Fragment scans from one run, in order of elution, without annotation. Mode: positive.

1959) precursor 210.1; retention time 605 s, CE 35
strong (>30%): 192.9
medium (5-30%): 175.0

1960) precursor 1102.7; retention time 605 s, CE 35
strong (>30%): 665.3 666.3 1084.6
medium (5-30%): 1044.6 485.3 647.3 648.4 486.2 1083.5 892.5 1043.4 607.4 891.6 893.5 971.6 504.2 988.9 1074.6 608.3 339.3 487.3
weak (<5%): 746.5 505.4 989.6 536.3 859.4 633.2 874.7

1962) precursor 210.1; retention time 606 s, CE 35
strong (>30%): 192.9
medium (5-30%): 175.0

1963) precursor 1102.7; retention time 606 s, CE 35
strong (>30%): 665.3 666.3 1084.6
medium (5-30%): 647.4 485.4 1044.4 648.3 486.3 1043.7 1083.7 892.4 608.3 607.3 971.4 339.2 891.5 391.4 504.3
weak (<5%): 989.3 893.5 598.5 487.3 1074.5 599.4 745.9 875.2 859.6 514.3

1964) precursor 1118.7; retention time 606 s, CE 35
strong (>30%): 1054.5 655.2

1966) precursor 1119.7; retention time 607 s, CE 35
strong (>30%): 963.2 563.7 878.4

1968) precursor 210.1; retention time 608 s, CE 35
strong (>30%): 192.9
medium (5-30%): 175.0

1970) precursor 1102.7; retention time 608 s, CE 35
strong (>30%): 665.3 666.3
medium (5-30%): 647.3 1084.7 485.3 1083.6 648.3 486.4 1044.4 892.3 1043.4 339.2 607.3 891.3
weak (<5%): 893.4 504.3 608.4 357.2 632.4 391.3 970.6 1073.5 1074.5 372.3 834.3 487.5 875.5 989.6

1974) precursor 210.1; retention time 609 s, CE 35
strong (>30%): 193.0
weak (<5%): 175.0

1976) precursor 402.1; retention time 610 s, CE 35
strong (>30%): 330.2 357.3 274.0 201.9 231.2 367.2 196.2
medium (5-30%): 249.4 384.2

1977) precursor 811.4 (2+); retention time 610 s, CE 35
strong (>30%): 736.6 680.1
medium (5-30%): 737.5 788.5 1164.6 666.1 1165.6 787.8 681.0 723.0 801.7 793.1 1065.5 1221.5 794.0 722.3
weak (<5%): 1222.6 727.6 994.4 1066.5 728.6 667.0 1166.6 308.2 456.2 1223.6 995.5 421.3

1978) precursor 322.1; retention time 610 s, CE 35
strong (>30%): 130.1
medium (5-30%): 276.0
weak (<5%): 262.9 176.0 193.0 304.0

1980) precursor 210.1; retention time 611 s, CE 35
strong (>30%): 192.9
medium (5-30%): 174.9

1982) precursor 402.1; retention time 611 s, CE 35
strong (>30%): 343.3 350.4 387.2 393.0 385.2 240.4 189.9 356.6
medium (5-30%): 383.8 252.2 205.2 375.4 296.2

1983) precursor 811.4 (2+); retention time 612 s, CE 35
strong (>30%): 736.7 680.1
medium (5-30%): 737.5 788.2 666.1 722.7 1164.6 681.1 1165.6 793.6 1065.5 728.0 1222.5 1221.5 1166.6 789.1
weak (<5%): 802.0 1066.5 792.9 538.2 723.6 995.6 994.6 780.3 308.1 1223.7 667.1 794.6

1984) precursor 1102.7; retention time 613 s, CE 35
strong (>30%): 665.2 666.3 1084.6 1044.4
medium (5-30%): 648.4 647.3 485.4 486.2 1083.6 892.4 607.2 608.4 1043.5 893.3 971.4 339.2 891.5 504.5 834.6 391.2
weak (<5%): 874.6 487.1 989.6 875.4 514.3 598.2 731.4 372.4

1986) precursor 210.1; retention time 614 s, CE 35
strong (>30%): 192.9
weak (<5%): 175.1

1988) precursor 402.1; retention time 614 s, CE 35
strong (>30%): 366.2 251.9 385.2
medium (5-30%): 374.0 359.9

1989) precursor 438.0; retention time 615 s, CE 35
strong (>30%): 393.9
weak (<5%): 420.0 348.0

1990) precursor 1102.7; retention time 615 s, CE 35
strong (>30%): 665.2 666.3 1084.6 647.3
medium (5-30%): 485.3 1044.5 1083.6 648.3 486.3 1043.5 892.5 607.3 339.1 891.6 504.2 971.4 487.3
weak (<5%): 893.5 970.5 989.4 608.3 860.2 1074.3 746.3 745.3 536.2 875.4 876.3

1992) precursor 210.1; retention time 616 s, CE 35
strong (>30%): 192.9
medium (5-30%): 175.0

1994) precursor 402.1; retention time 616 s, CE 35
strong (>30%): 393.3 151.4
medium (5-30%): 255.3 322.1 383.4 287.1 366.0 275.5 248.8 384.2 386.1 270.1 217.1 289.4 283.4 340.2 295.9 203.0

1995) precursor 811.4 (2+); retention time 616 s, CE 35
strong (>30%): 737.0 680.4 736.3
medium (5-30%): 679.8 788.2 1165.6 1164.5 722.7 666.1 793.7 1065.5 1222.6 789.0 802.2 1066.5
weak (<5%): 727.7 728.4 1166.5 1221.5 994.5 723.6 681.4 737.9 667.0 995.5 1223.8 308.2 792.8

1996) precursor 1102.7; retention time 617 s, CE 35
strong (>30%): 665.2 666.3 647.3
medium (5-30%): 485.4 1084.6 1083.5 486.3 1044.4 648.3 892.5 607.3 1043.4 339.2 891.3 504.2 971.5
weak (<5%): 608.3 970.4 632.4 745.2 598.5 487.4 834.4 391.3 833.4 536.3 514.3 875.3

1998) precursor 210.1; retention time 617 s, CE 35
strong (>30%): 192.9
medium (5-30%): 174.9

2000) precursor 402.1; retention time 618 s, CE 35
strong (>30%): 384.2 275.6 339.9 147.2 384.9 374.2
medium (5-30%): 393.2 240.2 338.3 286.2 230.9 385.8 229.3 208.3 296.0 355.4

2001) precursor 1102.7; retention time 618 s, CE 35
strong (>30%): 665.3 666.4 1084.7
medium (5-30%): 1044.5 648.4 647.2 1083.8 485.2 486.3 892.5 607.4 891.4 971.3 1043.6 1074.5 339.1 504.2 357.2 608.5
weak (<5%): 514.2 745.8 632.7 989.5 834.3 505.3 536.1 566.7 391.3

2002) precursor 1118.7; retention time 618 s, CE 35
strong (>30%): 610.3 622.4

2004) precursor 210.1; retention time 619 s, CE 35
strong (>30%): 192.9
medium (5-30%): 175.1

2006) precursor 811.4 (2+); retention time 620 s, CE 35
strong (>30%): 736.6 680.5
medium (5-30%): 679.8 737.5 788.5 1164.6 666.1 1165.5 723.2 787.8 794.0 1065.4 801.8 793.2 1066.5 1221.6
weak (<5%): 1222.6 722.4 1166.5 667.0 994.4 681.4 727.9 456.2 995.4 538.2 728.7 308.3

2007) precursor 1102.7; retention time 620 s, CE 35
strong (>30%): 665.3 666.3 1084.7 1044.5
medium (5-30%): 647.3 648.3 1083.7 485.4 486.4 1043.5 892.4 893.3 608.4 504.3 607.2 339.1 971.6 970.8
weak (<5%): 891.3 988.7 746.3 536.1 599.3 876.4 989.6 1074.5 632.5 487.4

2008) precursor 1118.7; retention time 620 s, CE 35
strong (>30%): 501.4 499.1

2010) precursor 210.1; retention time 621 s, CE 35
strong (>30%): 192.9
medium (5-30%): 175.0

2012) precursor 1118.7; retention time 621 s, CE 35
strong (>30%): 1100.6

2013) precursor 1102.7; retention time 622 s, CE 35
strong (>30%): 665.3 666.2 1084.6
medium (5-30%): 647.2 1083.6 648.3 892.4 485.3 1044.5 486.3 1043.6 608.4 970.5 607.2 893.4 339.3
weak (<5%): 989.4 971.7 891.5 1074.6 504.3 745.3 988.5 514.3 391.2 859.4 505.3 874.5

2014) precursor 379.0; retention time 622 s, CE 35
strong (>30%): 311.0 310.0

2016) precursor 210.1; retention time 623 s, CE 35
strong (>30%): 192.9
medium (5-30%): 175.0

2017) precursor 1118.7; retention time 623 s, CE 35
strong (>30%): 994.3

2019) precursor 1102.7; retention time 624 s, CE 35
strong (>30%): 665.2 666.2
medium (5-30%): 647.2 485.3 1084.6 1083.6 486.2 648.4 1044.5 1043.4 891.7 607.3 608.4 339.1 892.4 504.3
weak (<5%): 971.5 834.3 745.4 391.2 487.2 746.4 893.5 632.3 633.4 514.4 392.3 372.3

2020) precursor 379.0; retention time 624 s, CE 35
strong (>30%): 311.0 310.0

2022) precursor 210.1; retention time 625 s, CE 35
strong (>30%): 192.9
medium (5-30%): 175.0

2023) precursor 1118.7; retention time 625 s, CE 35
strong (>30%): 674.3

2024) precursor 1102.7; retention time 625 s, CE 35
strong (>30%): 665.3 666.3 647.3
medium (5-30%): 1084.6 485.3 648.4 486.3 1083.6 1043.6 1044.6 607.3 892.3 893.4 339.1 971.6 608.3 891.4 391.2
weak (<5%): 989.5 1074.6 970.4 536.2 372.3 633.3 598.5 746.3 745.4 514.3

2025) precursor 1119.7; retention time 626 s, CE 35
strong (>30%): 1008.5
medium (5-30%): 888.0 680.5

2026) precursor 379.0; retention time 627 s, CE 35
strong (>30%): 310.9
medium (5-30%): 310.0

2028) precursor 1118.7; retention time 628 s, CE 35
strong (>30%): 1089.5
medium (5-30%): 792.2

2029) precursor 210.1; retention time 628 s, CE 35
strong (>30%): 192.9
medium (5-30%): 175.1

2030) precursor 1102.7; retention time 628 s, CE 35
strong (>30%): 665.3 666.4 1084.6
medium (5-30%): 647.3 485.3 1083.6 1044.5 486.2 648.4 1043.5 891.5 892.4 504.2 607.4 608.4 971.5 391.3 893.4 487.3
weak (<5%): 339.2 989.5 514.3 875.4 1074.6 536.4 859.9 746.3 340.3

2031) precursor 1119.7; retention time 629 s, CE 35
strong (>30%): 1076.4
medium (5-30%): 756.4

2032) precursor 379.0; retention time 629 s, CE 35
strong (>30%): 311.1 310.0

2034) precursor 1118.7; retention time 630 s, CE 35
strong (>30%): 948.7 877.0

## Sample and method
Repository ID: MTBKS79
